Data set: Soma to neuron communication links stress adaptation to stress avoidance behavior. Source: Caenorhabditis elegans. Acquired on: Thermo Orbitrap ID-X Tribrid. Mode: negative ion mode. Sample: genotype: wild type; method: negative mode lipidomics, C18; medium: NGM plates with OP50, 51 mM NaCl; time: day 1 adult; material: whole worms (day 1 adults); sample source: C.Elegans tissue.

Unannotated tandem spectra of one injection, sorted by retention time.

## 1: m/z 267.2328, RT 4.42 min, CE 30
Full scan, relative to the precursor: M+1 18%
267.158 1
267.233 100
267.293 1
267.308 1

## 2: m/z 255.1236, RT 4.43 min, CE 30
255.163 1
255.201 4
255.233 100
255.287 1
255.303 1

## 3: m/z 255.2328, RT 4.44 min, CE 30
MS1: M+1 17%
255.162 1
255.203 3
255.233 100
255.287 1
255.304 1

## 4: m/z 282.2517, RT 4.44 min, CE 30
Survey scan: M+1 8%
51.500 5
52.888 4
65.180 5
95.972 5
162.219 5
172.398 5
282.252 100

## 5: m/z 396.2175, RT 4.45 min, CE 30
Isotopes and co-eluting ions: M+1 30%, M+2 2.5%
77.961 1
81.998 1
138.870 1
396.218 100

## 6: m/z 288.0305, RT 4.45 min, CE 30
59.014 100
203.974 14
227.974 17

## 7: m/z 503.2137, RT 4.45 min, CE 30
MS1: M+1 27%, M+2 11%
54.895 59
56.891 71
59.014 100
61.988 71
100.971 65
139.863 61
293.991 56
420.721 64

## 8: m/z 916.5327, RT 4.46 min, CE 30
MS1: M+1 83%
116.825 26
126.469 32
140.636 26
144.613 25
254.134 24
269.244 24
301.218 100

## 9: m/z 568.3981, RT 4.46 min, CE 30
61.988 37
70.915 27
343.128 30
353.036 53
405.283 28
494.364 100

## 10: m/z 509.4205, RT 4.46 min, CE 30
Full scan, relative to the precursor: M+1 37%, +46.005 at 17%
61.988 20
66.031 11
206.259 12
491.407 19
509.424 100

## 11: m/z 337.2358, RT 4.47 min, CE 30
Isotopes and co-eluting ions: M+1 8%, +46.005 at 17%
59.014 9
144.979 6
255.199 11
255.233 100
276.887 5
337.238 8

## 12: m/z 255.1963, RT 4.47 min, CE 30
255.162 1
255.201 4
255.233 100
255.303 1

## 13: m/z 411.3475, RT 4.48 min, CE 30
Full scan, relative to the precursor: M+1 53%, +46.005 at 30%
59.014 22
112.986 14
193.140 14
393.339 23
411.351 100

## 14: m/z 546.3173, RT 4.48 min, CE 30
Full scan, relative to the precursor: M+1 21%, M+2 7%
61.988 3
78.959 2
140.012 5
196.038 17
267.270 4
295.046 1
403.265 3
464.315 100
464.398 3
465.321 8
537.055 2

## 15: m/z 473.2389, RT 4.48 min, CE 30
59.014 100
87.009 44
129.908 21

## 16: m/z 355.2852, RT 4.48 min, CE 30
59.014 100
100.984 47
225.150 59
292.006 47

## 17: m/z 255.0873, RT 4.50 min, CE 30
255.162 1
255.201 4
255.233 100

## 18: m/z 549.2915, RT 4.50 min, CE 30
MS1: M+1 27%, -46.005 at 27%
61.988 16
68.022 13
68.070 12
103.119 13
196.039 22
318.671 14
464.315 100
549.293 19

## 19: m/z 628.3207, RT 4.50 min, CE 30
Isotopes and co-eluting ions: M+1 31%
160.210 8
196.039 7
250.216 5
299.955 7
464.314 100
465.321 11
512.655 6

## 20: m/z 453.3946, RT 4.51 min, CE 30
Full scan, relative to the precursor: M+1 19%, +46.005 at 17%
59.014 9
61.988 15
232.888 8
453.399 100

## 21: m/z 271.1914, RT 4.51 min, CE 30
57.035 33
65.014 33
87.009 81
95.051 30
97.066 31
213.151 47
271.191 100

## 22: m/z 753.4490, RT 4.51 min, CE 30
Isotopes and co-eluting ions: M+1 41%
79.988 7
100.934 9
104.058 8
155.002 8
229.867 7
257.229 23
301.217 100
439.470 7
469.236 11
580.797 7

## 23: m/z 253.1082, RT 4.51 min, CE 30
52.360 16
171.102 19
209.155 100
238.380 17

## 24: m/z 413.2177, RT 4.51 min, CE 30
54.365 39
59.014 100
103.298 38
312.087 42
413.220 54

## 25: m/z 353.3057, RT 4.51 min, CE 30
59.014 57
59.944 58
218.954 47
353.309 100

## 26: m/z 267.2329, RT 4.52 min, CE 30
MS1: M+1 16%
267.158 1
267.233 100
267.293 1
267.308 1

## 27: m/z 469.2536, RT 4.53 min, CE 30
59.014 29
61.988 27
70.052 16
135.831 17
141.017 32
305.250 100
387.254 44

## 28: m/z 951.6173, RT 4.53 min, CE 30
386.367 22
393.149 21
464.313 100
631.273 23

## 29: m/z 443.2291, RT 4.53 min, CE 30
59.014 100
113.061 29
135.913 25
171.818 28
267.234 28
305.250 37

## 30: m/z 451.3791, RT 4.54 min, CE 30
61.988 37
121.029 18
233.759 21
451.382 100

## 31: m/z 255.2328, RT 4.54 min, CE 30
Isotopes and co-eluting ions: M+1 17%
255.161 1
255.201 3
255.233 100

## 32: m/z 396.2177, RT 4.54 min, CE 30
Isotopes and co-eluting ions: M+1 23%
52.026 2
61.988 3
396.218 100

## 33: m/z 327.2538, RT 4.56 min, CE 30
59.014 45
267.233 100
288.069 15

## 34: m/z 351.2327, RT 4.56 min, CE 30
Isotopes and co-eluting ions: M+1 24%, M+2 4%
61.988 1
76.876 1
255.232 1
335.209 1
351.233 100

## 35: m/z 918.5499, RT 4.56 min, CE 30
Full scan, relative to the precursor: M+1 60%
152.996 27
168.044 34
301.217 61
302.226 37
303.234 100
317.211 30
669.882 31
857.088 25

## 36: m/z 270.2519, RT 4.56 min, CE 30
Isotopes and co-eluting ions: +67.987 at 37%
53.079 13
135.902 14
213.120 14
213.148 14
270.249 100

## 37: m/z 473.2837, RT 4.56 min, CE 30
59.014 33
87.009 14
143.073 9
454.290 8
473.283 100

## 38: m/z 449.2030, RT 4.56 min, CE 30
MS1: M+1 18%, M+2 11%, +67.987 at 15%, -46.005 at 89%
59.014 9
67.090 3
87.009 5
91.022 15
159.085 100
267.234 6
433.171 5

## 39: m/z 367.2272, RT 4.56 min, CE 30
76.904 11
79.095 11
206.776 11
367.230 100

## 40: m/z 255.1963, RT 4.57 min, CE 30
255.162 1
255.200 4
255.233 100
255.287 1
255.303 1

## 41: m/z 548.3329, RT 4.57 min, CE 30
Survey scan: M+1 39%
61.988 3
73.049 1
113.885 1
140.012 3
231.953 1
384.056 1
405.277 3
466.330 100
467.333 9

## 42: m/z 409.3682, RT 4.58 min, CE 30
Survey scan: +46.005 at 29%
61.989 100
71.047 44
115.879 49
116.863 44
365.311 50
397.911 46

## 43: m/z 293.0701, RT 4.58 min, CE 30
193.161 68
266.079 41
293.071 100

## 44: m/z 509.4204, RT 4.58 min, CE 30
61.988 24
221.235 13
267.234 21
509.421 100

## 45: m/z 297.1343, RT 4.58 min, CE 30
215.092 100

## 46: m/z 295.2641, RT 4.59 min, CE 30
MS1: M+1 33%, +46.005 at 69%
53.946 12
102.960 12
213.148 15
291.974 14
295.265 100

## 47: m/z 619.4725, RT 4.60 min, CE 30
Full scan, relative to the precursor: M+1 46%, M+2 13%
251.744 2
267.233 33
351.233 100
352.236 9

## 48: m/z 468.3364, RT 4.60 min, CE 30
52.038 7
61.988 13
121.856 5
140.012 10
407.284 8
468.336 100

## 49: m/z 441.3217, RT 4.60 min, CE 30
59.014 100
61.988 22
202.874 19
409.125 42
410.124 23
441.319 34

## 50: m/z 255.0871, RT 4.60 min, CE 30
255.123 1
255.163 1
255.201 4
255.233 100

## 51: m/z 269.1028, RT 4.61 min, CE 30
268.236 100
269.177 1
269.241 47

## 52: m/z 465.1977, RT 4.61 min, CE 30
59.014 100
61.988 28
69.933 22
114.919 26
135.936 21
140.013 56
196.038 45
293.071 43
405.282 26

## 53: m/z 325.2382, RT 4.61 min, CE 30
325.129 37
325.236 72
325.277 100

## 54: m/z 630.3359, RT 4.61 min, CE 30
235.117 10
266.700 11
436.506 10
466.331 100
525.415 10

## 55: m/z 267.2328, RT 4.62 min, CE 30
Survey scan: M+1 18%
267.158 1
267.173 1
267.233 100
267.293 1
267.308 1

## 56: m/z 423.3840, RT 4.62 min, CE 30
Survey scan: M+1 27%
56.379 2
60.410 3
84.811 3
103.595 2
144.410 3
158.892 3
169.201 2
198.605 2
407.601 3
423.385 100

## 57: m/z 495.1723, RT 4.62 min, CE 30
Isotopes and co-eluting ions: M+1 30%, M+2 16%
59.014 57
61.988 11
70.941 4
196.040 10
297.279 73
298.284 36
354.419 4
435.153 100
436.154 8

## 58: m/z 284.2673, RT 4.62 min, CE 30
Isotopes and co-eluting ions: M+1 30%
59.014 12
85.906 6
154.138 7
240.167 8
284.268 100

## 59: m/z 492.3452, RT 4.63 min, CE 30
57.928 11
61.988 42
66.570 13
70.599 12
492.345 100

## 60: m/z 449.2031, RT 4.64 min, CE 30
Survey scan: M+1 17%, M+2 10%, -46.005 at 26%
61.988 25
91.022 26
159.085 100
160.087 35
336.197 6
439.881 7

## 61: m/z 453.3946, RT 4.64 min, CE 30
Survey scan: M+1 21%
58.969 7
59.014 8
61.989 18
129.055 7
154.101 7
415.458 8
453.398 100

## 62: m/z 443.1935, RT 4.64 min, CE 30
55.923 22
59.014 100
74.476 26
129.351 23
135.713 23
267.233 42
271.663 23

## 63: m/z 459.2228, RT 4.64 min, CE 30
59.014 100
61.988 28
62.965 28
113.061 30
459.227 50

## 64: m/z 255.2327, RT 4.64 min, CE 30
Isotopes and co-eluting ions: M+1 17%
255.162 1
255.201 4
255.233 100
255.286 1
255.304 1

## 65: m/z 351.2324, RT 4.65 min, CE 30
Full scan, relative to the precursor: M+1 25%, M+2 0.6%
335.205 1
351.233 100

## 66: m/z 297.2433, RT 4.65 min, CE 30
296.831 5
297.202 9
297.244 100
297.281 34

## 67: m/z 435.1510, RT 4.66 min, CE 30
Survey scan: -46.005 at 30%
59.014 11
104.853 6
255.233 15
300.000 6
392.364 5
435.152 100

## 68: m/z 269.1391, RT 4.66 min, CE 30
87.009 100

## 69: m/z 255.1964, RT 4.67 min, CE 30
255.163 1
255.202 3
255.233 100
255.287 1
255.304 1

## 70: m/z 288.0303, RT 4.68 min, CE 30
59.014 100
61.025 3
116.010 3
155.071 3
185.963 6
203.974 13
227.973 15
236.902 3

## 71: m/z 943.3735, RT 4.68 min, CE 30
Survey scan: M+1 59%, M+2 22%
236.408 4
264.427 5
281.462 4
295.268 5
943.373 100

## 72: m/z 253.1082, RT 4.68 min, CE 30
60.976 19
113.149 25
177.951 29
209.156 100

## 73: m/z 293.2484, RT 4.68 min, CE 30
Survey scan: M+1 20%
64.341 87
74.305 86
116.529 90
121.452 88
293.250 100

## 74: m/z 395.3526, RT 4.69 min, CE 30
54.483 28
59.014 49
61.988 47
63.524 26
94.296 24
395.354 100
